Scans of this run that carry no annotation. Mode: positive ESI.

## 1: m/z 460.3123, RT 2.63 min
mz[460.310]=100  mz[442.265]=35  mz[417.246]=8  mz[417.188]=4  mz[416.262]=10  mz[415.250]=24  mz[372.247]=5  mz[353.230]=6  mz[215.098]=5  mz[175.082]=5  mz[133.083]=9  mz[131.066]=5  mz[120.078]=5  mz[88.060]=5

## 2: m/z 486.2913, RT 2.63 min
mz[486.292]=100  mz[458.310]=5  mz[380.242]=5  mz[337.204]=7  mz[336.204]=20  mz[308.213]=9  mz[293.182]=9  mz[292.175]=36  mz[283.177]=4  mz[264.182]=8  mz[248.150]=41  mz[220.154]=7  mz[204.126]=20  mz[160.100]=5

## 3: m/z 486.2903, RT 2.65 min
mz[486.291]=100  mz[484.281]=43  mz[472.272]=30  mz[442.214]=25  mz[440.255]=25  mz[438.225]=35  mz[293.263]=26  mz[281.131]=34  mz[276.153]=26  mz[264.177]=44  mz[218.151]=25  mz[165.095]=27  mz[103.076]=42  mz[103.041]=30

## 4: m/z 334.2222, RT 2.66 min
mz[334.220]=58  mz[328.121]=24  mz[321.093]=23  mz[317.187]=29  mz[289.252]=25  mz[276.004]=28  mz[253.190]=29  mz[217.124]=29  mz[215.129]=100  mz[175.125]=46  mz[173.134]=28  mz[161.143]=37  mz[159.093]=33  mz[158.117]=23

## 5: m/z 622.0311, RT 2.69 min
mz[622.031]=100  mz[607.353]=11  mz[539.995]=4  mz[506.023]=4  mz[456.049]=5  mz[325.155]=4  mz[309.948]=4  mz[287.139]=5  mz[229.931]=4  mz[228.116]=4  mz[227.959]=4  mz[227.932]=5  mz[164.079]=4  mz[161.093]=4

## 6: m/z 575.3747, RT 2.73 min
mz[561.337]=6  mz[560.326]=10  mz[531.320]=22  mz[530.318]=100  mz[502.320]=11  mz[424.265]=8  mz[380.225]=12  mz[337.207]=6  mz[336.205]=24  mz[292.174]=29  mz[264.177]=6  mz[249.151]=7  mz[248.150]=14  mz[204.123]=15

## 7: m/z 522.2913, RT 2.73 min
mz[522.286]=100  mz[520.275]=23  mz[519.317]=50  mz[515.925]=14  mz[510.527]=19  mz[506.289]=13  mz[491.495]=11  mz[386.210]=17  mz[338.716]=16  mz[241.127]=12  mz[236.075]=11  mz[208.834]=11  mz[131.065]=11  mz[111.073]=11

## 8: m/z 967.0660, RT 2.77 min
mz[924.016]=5  mz[923.014]=25  mz[922.015]=100  mz[789.991]=10  mz[677.972]=5  mz[250.913]=4

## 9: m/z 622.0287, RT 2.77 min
mz[622.032]=100  mz[574.328]=7  mz[558.023]=7  mz[540.011]=9  mz[524.328]=5  mz[477.990]=6  mz[424.255]=5  mz[393.972]=5  mz[313.189]=5  mz[289.939]=10  mz[239.141]=5  mz[229.922]=7  mz[212.926]=5  mz[147.077]=5

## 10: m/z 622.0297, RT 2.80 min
mz[622.031]=77  mz[604.352]=15  mz[575.345]=23  mz[574.344]=100  mz[547.346]=5  mz[540.007]=8  mz[424.252]=8  mz[380.225]=11  mz[336.205]=11  mz[292.178]=19  mz[248.152]=22  mz[220.154]=7  mz[204.122]=7  mz[160.096]=5

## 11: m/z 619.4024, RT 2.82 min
mz[619.405]=10  mz[604.355]=24  mz[602.324]=10  mz[576.370]=15  mz[575.347]=25  mz[574.344]=100  mz[468.275]=12  mz[393.970]=10  mz[380.245]=16  mz[336.201]=55  mz[293.178]=16  mz[292.170]=17  mz[289.939]=12  mz[248.148]=11

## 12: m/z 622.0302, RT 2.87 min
mz[622.030]=100  mz[619.370]=26  mz[618.386]=9  mz[611.309]=7  mz[591.282]=9  mz[538.287]=7  mz[477.986]=6  mz[425.257]=6  mz[424.255]=6  mz[393.966]=12  mz[352.941]=7  mz[292.180]=6  mz[290.934]=6  mz[248.919]=10

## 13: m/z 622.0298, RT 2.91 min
mz[622.029]=100  mz[620.367]=9  mz[620.299]=4  mz[603.327]=4  mz[558.017]=8  mz[545.889]=4  mz[540.004]=7  mz[371.969]=5  mz[331.956]=4  mz[315.128]=4  mz[310.942]=5  mz[270.918]=5  mz[247.940]=4  mz[228.905]=5

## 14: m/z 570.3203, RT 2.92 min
mz[570.312]=100  mz[567.364]=56  mz[516.015]=44  mz[468.270]=44  mz[443.278]=59  mz[437.071]=54  mz[367.175]=53  mz[296.121]=48  mz[201.108]=48  mz[173.047]=58  mz[156.124]=46  mz[115.057]=75  mz[113.059]=48  mz[89.075]=57

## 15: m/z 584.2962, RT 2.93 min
mz[537.380]=22  mz[530.921]=16  mz[525.291]=100  mz[453.519]=28  mz[438.264]=15  mz[395.128]=15  mz[385.193]=34  mz[339.178]=20  mz[326.103]=15  mz[297.190]=16  mz[227.056]=20  mz[182.103]=19  mz[166.085]=17  mz[110.070]=15

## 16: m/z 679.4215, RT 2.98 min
mz[677.378]=48  mz[677.067]=34  mz[663.430]=71  mz[663.391]=75  mz[662.400]=100  mz[512.294]=50  mz[491.725]=37  mz[468.284]=37  mz[380.224]=69  mz[336.200]=44  mz[292.177]=51  mz[273.134]=35  mz[248.147]=57  mz[204.125]=43

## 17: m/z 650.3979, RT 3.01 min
mz[650.404]=33  mz[647.836]=11  mz[642.271]=14  mz[636.412]=23  mz[636.387]=23  mz[635.385]=100  mz[617.338]=11  mz[549.763]=13  mz[404.134]=14  mz[260.152]=11  mz[177.112]=39  mz[133.127]=12  mz[133.085]=69  mz[89.058]=14

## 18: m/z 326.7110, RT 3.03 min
mz[318.196]=19  mz[309.174]=9  mz[283.177]=15  mz[243.154]=10  mz[221.134]=10  mz[178.112]=17  mz[177.111]=14  mz[174.990]=10  mz[168.100]=17  mz[165.078]=9  mz[155.099]=17  mz[133.084]=100  mz[102.068]=14  mz[89.061]=70

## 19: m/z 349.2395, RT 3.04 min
mz[335.137]=100  mz[329.210]=68  mz[315.157]=54  mz[293.182]=75  mz[288.190]=68  mz[249.117]=50  mz[228.134]=56  mz[227.102]=55  mz[213.121]=93  mz[177.107]=86  mz[161.072]=66  mz[150.096]=66  mz[133.085]=73  mz[89.058]=55

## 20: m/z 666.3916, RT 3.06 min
mz[666.392]=100  mz[664.070]=7  mz[650.361]=12  mz[649.372]=23  mz[622.106]=7  mz[622.024]=37  mz[540.012]=7  mz[453.205]=8  mz[409.265]=7  mz[382.246]=8  mz[177.113]=12  mz[147.066]=16  mz[133.086]=20  mz[103.037]=18

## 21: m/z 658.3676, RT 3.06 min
mz[658.377]=100  mz[656.709]=25  mz[656.675]=28  mz[656.365]=19  mz[652.872]=23  mz[650.289]=18  mz[634.106]=15  mz[623.331]=16  mz[545.199]=14  mz[353.233]=12  mz[340.947]=13  mz[296.183]=12  mz[266.131]=16  mz[219.101]=15

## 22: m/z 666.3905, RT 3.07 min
mz[666.391]=100  mz[664.410]=6  mz[664.362]=7  mz[651.385]=6  mz[649.378]=13  mz[643.961]=5  mz[623.035]=10  mz[622.036]=35  mz[594.679]=4  mz[429.265]=4  mz[383.244]=6  mz[279.165]=5  mz[240.143]=4  mz[133.084]=4

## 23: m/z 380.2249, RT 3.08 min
mz[363.145]=30  mz[361.214]=30  mz[360.724]=47  mz[350.192]=32  mz[327.218]=30  mz[317.179]=35  mz[305.158]=39  mz[291.684]=41  mz[269.169]=32  mz[264.166]=42  mz[253.150]=100  mz[242.160]=37  mz[226.122]=60  mz[133.090]=30

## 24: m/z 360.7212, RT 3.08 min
mz[359.178]=74  mz[351.700]=100  mz[351.202]=39  mz[325.153]=30  mz[297.145]=26  mz[262.162]=36  mz[221.137]=46  mz[217.109]=30  mz[200.181]=31  mz[188.102]=22  mz[177.112]=28  mz[163.066]=26  mz[133.087]=79  mz[89.063]=42

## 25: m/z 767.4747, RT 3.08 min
mz[752.462]=17  mz[751.440]=11  mz[750.444]=100  mz[732.299]=11  mz[720.432]=22  mz[512.302]=17  mz[483.301]=14  mz[468.274]=13  mz[424.249]=28  mz[395.256]=13  mz[380.227]=17  mz[292.178]=29  mz[277.103]=11  mz[248.151]=11

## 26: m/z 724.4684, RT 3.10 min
mz[724.473]=100  mz[706.442]=6  mz[502.234]=7  mz[480.167]=6  mz[425.948]=6  mz[399.063]=7  mz[310.191]=5  mz[256.146]=6  mz[244.083]=5  mz[221.141]=7  mz[192.113]=5  mz[188.031]=5  mz[177.113]=9  mz[131.073]=17

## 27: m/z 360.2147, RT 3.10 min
mz[351.195]=71  mz[349.726]=26  mz[332.166]=29  mz[326.156]=30  mz[317.110]=28  mz[254.139]=25  mz[188.107]=39  mz[186.084]=36  mz[177.109]=28  mz[175.096]=30  mz[133.088]=100  mz[119.068]=42  mz[89.057]=26  mz[88.050]=35

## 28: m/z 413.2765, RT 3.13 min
mz[405.739]=35  mz[398.246]=42  mz[397.744]=100  mz[380.225]=39  mz[353.721]=39  mz[350.209]=40  mz[336.206]=32  mz[292.175]=54  mz[228.122]=84  mz[226.103]=64  mz[186.112]=42  mz[133.087]=62  mz[103.074]=31  mz[89.055]=31

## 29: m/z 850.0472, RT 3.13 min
mz[850.050]=18  mz[808.994]=11  mz[808.004]=100  mz[732.993]=8  mz[695.358]=6  mz[681.431]=7  mz[677.029]=7  mz[675.984]=7  mz[543.963]=6  mz[532.100]=6  mz[471.189]=6  mz[460.277]=6  mz[279.135]=6  mz[239.068]=7

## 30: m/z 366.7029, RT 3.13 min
mz[365.116]=100  mz[360.179]=9  mz[358.692]=15  mz[358.195]=9  mz[301.179]=14  mz[273.182]=10  mz[258.049]=14  mz[247.097]=8  mz[233.067]=11  mz[230.138]=9  mz[156.079]=9  mz[105.084]=9  mz[103.077]=18  mz[103.039]=21

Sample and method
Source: Homo sapiens
Acquired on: maXis
Preparation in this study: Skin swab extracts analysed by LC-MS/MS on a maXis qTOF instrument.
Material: skin swab extract
Project: skin swabs
Tags: skin swabs, lesions
